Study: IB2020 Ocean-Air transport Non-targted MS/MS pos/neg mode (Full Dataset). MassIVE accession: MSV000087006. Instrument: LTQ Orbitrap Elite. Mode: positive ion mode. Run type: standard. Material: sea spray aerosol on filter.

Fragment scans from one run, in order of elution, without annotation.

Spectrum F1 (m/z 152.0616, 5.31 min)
152.0616	100
150.0471	1
146.0677	1
145.0645	2
127.0539	1
103.0538	1

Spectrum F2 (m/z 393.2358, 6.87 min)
382.2093	50
335.1846	85
333.1677	100
330.3064	54
305.1369	53
279.1208	44
272.1434	44
221.1154	67
217.1901	50
210.1107	94
206.1165	50
191.1157	90
99.9941	43
87.9375	44
81.0187	46
62.9598	43
59.9920	38
53.0661	48

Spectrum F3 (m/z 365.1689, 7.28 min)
347.1838	7
321.1438	13
307.1513	14
305.1703	22
305.1353	10
303.9816	7
277.1405	20
268.2357	8
265.0803	100
249.8775	8
247.0704	40
217.0412	8
194.1417	8
193.0827	9
163.0730	11
146.9811	39
112.0690	7
92.9914	8
89.9652	7
69.9620	8
67.9174	8
54.9710	6

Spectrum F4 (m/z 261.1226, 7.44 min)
261.1237	100
233.0921	6
217.1326	36
189.1015	82
188.0939	7
161.1062	4
148.0752	2

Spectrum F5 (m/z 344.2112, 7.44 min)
344.2106	100
241.2346	68
240.2309	21

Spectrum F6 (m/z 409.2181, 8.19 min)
409.2146	80
351.2088	4
349.1948	8
335.1785	8
326.0331	4
295.1843	12
295.1491	22
293.1703	5
279.1529	11
279.1195	4
277.1375	8
264.7965	5
249.1439	4
237.1411	16
237.1086	100
235.1279	12
223.0930	65
221.1126	12
209.1133	4
193.0812	5
191.8724	5
181.0820	13
179.1035	99
179.0658	8
175.1086	5
145.0678	4
137.0562	26
123.0409	54

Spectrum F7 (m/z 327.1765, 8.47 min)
327.1761	100
309.9846	2
257.0187	3
253.1402	5
243.7813	2
205.7736	2
193.7933	2
127.8497	2
99.1367	2
98.9833	4
95.0153	3
70.0648	2
58.0582	2

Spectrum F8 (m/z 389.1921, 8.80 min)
389.1903	100
331.1188	7
282.0536	5
274.9841	4
155.9410	5
135.1361	5
104.1385	5
99.9336	5
53.9554	4

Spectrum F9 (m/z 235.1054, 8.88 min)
235.1055	100
152.0419	3
151.0387	55
111.0532	22

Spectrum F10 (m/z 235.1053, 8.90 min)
235.1054	100
151.0386	47
111.0532	17

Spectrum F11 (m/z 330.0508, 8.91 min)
330.0505	14
325.0452	100
307.0345	59
289.0232	4

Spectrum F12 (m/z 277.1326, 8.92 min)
277.1331	100
260.8872	1
259.2060	2
235.1712	2
235.0908	1
175.0596	1
165.8609	1
137.0965	2
123.0799	2
92.0727	1
70.0969	1
52.0819	1

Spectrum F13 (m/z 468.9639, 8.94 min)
468.9641	100
415.8613	3
389.0383	67
387.0402	65
357.1634	3
343.1321	4
340.7686	3
327.1861	3
309.1301	24
302.1395	3
181.9064	3
125.8809	3
87.0734	3
73.8846	3
66.0579	3
62.9511	3
62.0300	3
59.0751	3

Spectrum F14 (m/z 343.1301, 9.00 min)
343.1301	100
321.1335	1
309.9750	1
175.8011	1
146.9372	1
127.1210	1
105.0330	5
96.9228	1
96.8689	1
94.0738	1
92.0412	1
69.9246	1
64.0571	1
64.0078	1

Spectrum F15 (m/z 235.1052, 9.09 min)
235.1054	100
151.0385	46
111.0532	17

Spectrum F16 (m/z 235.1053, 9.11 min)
235.1052	100
151.0384	44
111.0531	16

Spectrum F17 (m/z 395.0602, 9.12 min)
395.0597	100
390.1059	32
311.0710	9
302.3465	9
281.7726	8
279.7574	12
248.8797	10
237.1458	8
186.0126	9
149.9438	9
120.0575	9
93.1319	7
87.9790	9
73.1039	9
58.9707	9
50.0724	7

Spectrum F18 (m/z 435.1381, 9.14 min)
435.1385	14
430.1332	80
412.1225	100
407.1172	57
394.1105	13
389.1068	14
369.0799	4
257.0622	4
243.0467	4

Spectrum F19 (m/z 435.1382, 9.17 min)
435.1387	16
430.1328	85
412.1221	100
407.1167	98
394.1093	13
389.1059	24
375.2482	9
371.0918	3
369.0783	5
351.0686	5
271.0771	4
229.0306	3

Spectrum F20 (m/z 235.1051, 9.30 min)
235.1051	100
151.0383	49
111.0530	17

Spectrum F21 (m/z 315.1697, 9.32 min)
315.1696	100
283.1132	3
186.1641	3
181.0860	2
170.0849	66
154.1078	34
153.1017	3
114.9608	3

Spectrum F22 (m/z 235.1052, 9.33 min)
235.1049	100
151.0382	46
111.0529	16

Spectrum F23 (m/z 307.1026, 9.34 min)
307.1034	83
181.1326	3
171.0743	100
170.0824	9
169.0787	16
155.1077	4
154.1053	5
153.1015	60
116.9565	6

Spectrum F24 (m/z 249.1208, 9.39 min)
249.1216	83
231.1386	6
207.1374	4
193.1215	100
169.0787	6
165.0542	24
152.0240	5
137.0594	4
111.0530	29

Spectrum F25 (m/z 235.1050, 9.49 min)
235.1050	100
151.0382	48
111.0529	16

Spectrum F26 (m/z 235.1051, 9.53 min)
235.1053	100
151.0385	47
111.0531	17

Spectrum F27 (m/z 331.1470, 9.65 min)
331.1468	75
270.2493	4
202.1410	29
181.0857	9
170.0848	100
154.1080	3
116.9734	3
115.9670	5
114.9607	11
88.0751	6

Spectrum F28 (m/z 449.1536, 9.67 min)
449.1548	20
444.1479	92
426.1373	98
421.1321	100
408.1254	16
403.1208	23
383.0958	11
257.0636	4

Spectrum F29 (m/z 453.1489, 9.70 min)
453.1502	11
448.1444	100
430.1337	27
425.1277	12
412.1229	4
373.1914	4
368.1848	4
350.1771	27
329.0503	3
290.1331	7
289.1241	4
275.0722	5
265.0880	3
263.1089	6
262.1006	12
261.0576	5
249.0931	28
248.0848	13
247.0979	3
247.0404	6
207.0461	10
205.0307	4

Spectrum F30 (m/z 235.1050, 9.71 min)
235.1051	100
151.0383	47
111.0530	16
